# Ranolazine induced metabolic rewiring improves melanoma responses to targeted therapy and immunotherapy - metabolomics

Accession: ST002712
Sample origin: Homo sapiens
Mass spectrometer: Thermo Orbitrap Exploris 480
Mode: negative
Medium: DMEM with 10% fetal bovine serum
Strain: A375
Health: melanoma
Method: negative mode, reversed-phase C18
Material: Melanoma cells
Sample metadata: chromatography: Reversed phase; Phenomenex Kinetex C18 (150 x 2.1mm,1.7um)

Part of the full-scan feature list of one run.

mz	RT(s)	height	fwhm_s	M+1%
614.358	184	3.9e5	11	38
686.391	184	2.6e5	3	44
704.569	184	2.4e5	7	52
467.315	184	1.9e5	2	-
680.478	184	1.8e5	10	-
596.348	184	1.5e5	8	-
741.331	184	1.2e5	4	-
446.170	184	1.2e5	6	-
134.897	184	8.2e4	2	-
797.534	184	5.9e4	5	-
201.957	184	5.6e4	4	-
127.040	184	5.3e4	15	-
100.934	184	5.3e4	16	-
537.384	184	5.0e5	11	-
599.526	184	3.4e5	2	46
491.359	184	1.2e5	2	-
118.970	184	8.7e4	6	-
367.270	184	8.4e4	6	-
662.373	184	7.5e4	4	-
185.118	184	5.5e4	5	-
115.076	184	5.3e4	3	-
227.402	185	1.7e5	1	-
879.636	185	1.3e5	2	-
65.170	185	7.3e4	1	-
215.051	185	6.4e4	8	-
313.192	185	2.2e5	3	16
323.220	185	2.0e5	3	-
242.176	185	1.1e5	2	-
103.004	185	1.0e5	20	-
302.242	185	6.0e4	2	-
495.318	185	2.1e5	3	-
340.211	185	1.5e5	3	-
613.559	185	1.5e5	5	39
65.057	185	6.7e4	3	-
355.158	185	6.2e4	1	-
65.059	185	3.0e5	3	-
418.344	185	1.6e5	4	-
291.210	185	1.4e5	2	-
65.170	185	9.4e4	2	-
729.626	186	5.8e5	3	58
533.455	186	3.9e5	2	34
301.239	186	2.3e5	3	-
338.240	186	1.8e5	3	-
317.251	186	8.0e4	3	-
897.814	186	6.4e4	3	-
161.914	186	2.4e5	11	-
196.028	186	9.4e4	7	-
146.966	186	7.9e4	11	-
807.603	186	7.8e4	3	-
496.321	186	7.0e4	3	-
369.258	186	6.2e4	9	-
134.866	186	5.9e4	5	-
789.592	186	5.7e4	3	-
302.073	186	5.6e4	14	-
118.927	187	5.2e5	5	-
587.536	187	4.1e5	3	-
180.034	187	2.8e5	6	-
561.438	187	1.8e5	3	35
194.049	187	1.8e5	7	-
116.932	187	1.7e5	1	-
393.295	187	1.6e5	8	-
572.482	187	1.5e5	7	37
392.284	187	1.4e5	12	-
116.926	187	1.1e5	3	-
681.480	187	8.4e4	12	-
599.501	187	7.3e4	8	-
718.530	187	6.3e4	3	-
160.937	187	5.6e4	7	-
612.382	187	5.4e4	9	-
277.184	187	5.4e4	3	-
229.067	187	5.9e4	4	-
839.563	187	5.7e4	5	-
134.897	187	5.7e4	2	-
786.672	187	5.5e4	3	-
199.170	187	6.0e4	8	-
611.526	188	1.1e5	2	-
317.225	188	6.3e4	3	-
97.328	188	5.3e4	2	-
611.544	188	7.0e5	2	52
639.557	188	1.9e5	5	39
363.252	188	2.0e5	2	23
377.237	188	1.7e5	2	-
755.641	188	1.1e5	2	47
574.478	188	5.9e4	8	-
134.897	189	7.1e4	2	-
597.350	189	6.6e4	3	-
814.560	189	5.1e4	3	-
103.040	189	6.9e4	7	-
367.269	189	7.9e4	13	-
715.512	189	5.0e4	6	-
897.587	189	5.0e4	9	80
389.326	190	2.0e5	5	-
864.575	190	5.0e4	8	-
221.121	190	4.5e5	22	-
227.401	190	2.4e5	2	-
132.900	190	2.3e5	2	-
119.947	190	9.7e4	12	-
487.268	190	8.7e4	6	-
97.328	190	6.3e4	2	-
92.928	190	6.2e4	10	-
153.869	190	4.9e4	7	-
119.035	191	5.2e4	2	-
143.991	191	1.4e5	11	-
405.312	191	1.1e5	3	-
420.331	191	9.9e4	2	-
366.221	191	7.8e4	4	-
104.331	191	6.3e4	2	-
98.320	191	5.4e4	2	-
535.403	191	1.0e5	6	52
97.328	191	6.3e4	4	-
255.229	192	8.2e4	1	-
135.895	192	5.3e5	5	-
128.010	192	5.1e5	11	-
106.041	192	4.6e5	2	-
83.058	192	3.4e5	3	-
155.002	192	3.3e5	24	-
307.264	192	2.3e5	2	-
137.892	192	1.8e5	6	-
201.957	192	6.7e4	5	-
342.178	192	6.1e4	4	-
389.332	192	5.5e4	4	-
323.221	192	5.4e4	2	-
196.028	192	1.0e5	15	-
417.205	192	1.0e5	2	-
441.250	192	7.4e4	1	-
114.936	192	5.3e4	9	-
418.344	192	9.1e4	2	-
419.202	192	5.3e4	2	-
112.986	194	6.6e5	4	-
83.169	194	1.5e5	5	-
418.344	194	6.3e4	2	-
106.041	194	4.0e5	1	-
343.171	195	2.3e5	14	-
116.931	195	1.1e5	2	-
134.897	195	5.8e4	4	-
341.174	196	6.5e5	11	-
275.054	196	5.4e5	23	-
365.219	196	5.4e5	10	18
180.034	196	4.6e5	3	-
653.459	196	4.6e5	2	51
312.172	196	3.2e5	3	-
847.443	196	3.1e5	2	49
419.151	196	3.0e5	3	-
277.051	196	3.0e5	2	-
85.949	196	1.9e5	3	-
822.650	196	1.7e5	2	-
429.195	196	1.5e5	1	-
104.330	196	1.2e5	6	-
515.282	196	1.2e5	2	-
425.185	196	9.9e4	8	-
712.492	196	9.1e4	4	-
599.545	196	8.0e4	2	-
327.180	196	7.6e4	3	-
86.060	196	7.2e4	3	-
83.281	196	6.2e4	3	-
873.459	196	6.0e4	2	-
241.074	196	5.9e4	2	-
200.986	196	5.9e4	4	-
718.531	196	5.8e4	1	-
237.098	196	5.4e4	9	-
669.298	196	5.2e4	2	-
299.150	196	5.2e4	5	-
721.503	196	6.2e5	3	-
789.548	196	3.6e5	2	-
298.156	196	1.0e5	8	-
731.437	196	1.0e5	2	-
99.926	196	9.9e4	14	-
305.197	196	3.7e5	10	14
443.242	196	2.5e5	3	19
397.254	196	2.0e5	3	29
901.581	196	1.6e5	3	61
116.932	196	1.4e5	2	-
421.149	196	1.2e5	2	-
572.482	196	1.2e5	2	-
611.384	196	1.2e5	8	-
585.360	196	1.2e5	1	-
829.522	196	1.1e5	3	-
755.527	196	1.0e5	2	46
351.203	196	1.0e5	11	-
152.002	196	9.4e4	4	-
298.070	196	6.7e4	3	-
647.306	196	6.3e4	2	-
273.098	196	5.8e4	2	-
185.082	196	5.7e4	4	-
97.328	196	5.1e4	2	-
455.232	197	4.7e5	3	-
83.169	197	3.9e5	4	-
821.647	197	2.8e5	2	-
485.272	197	2.6e5	2	-
702.597	197	2.2e5	6	-
571.326	197	1.7e5	2	-
570.331	197	1.5e5	2	-
714.508	197	1.4e5	5	-
395.255	197	1.2e5	4	-
534.355	197	1.0e5	5	-
720.497	197	9.3e4	5	-
889.574	197	8.8e4	2	-
640.561	197	8.7e4	3	-
257.103	197	8.2e4	5	-
240.081	197	6.9e4	2	-
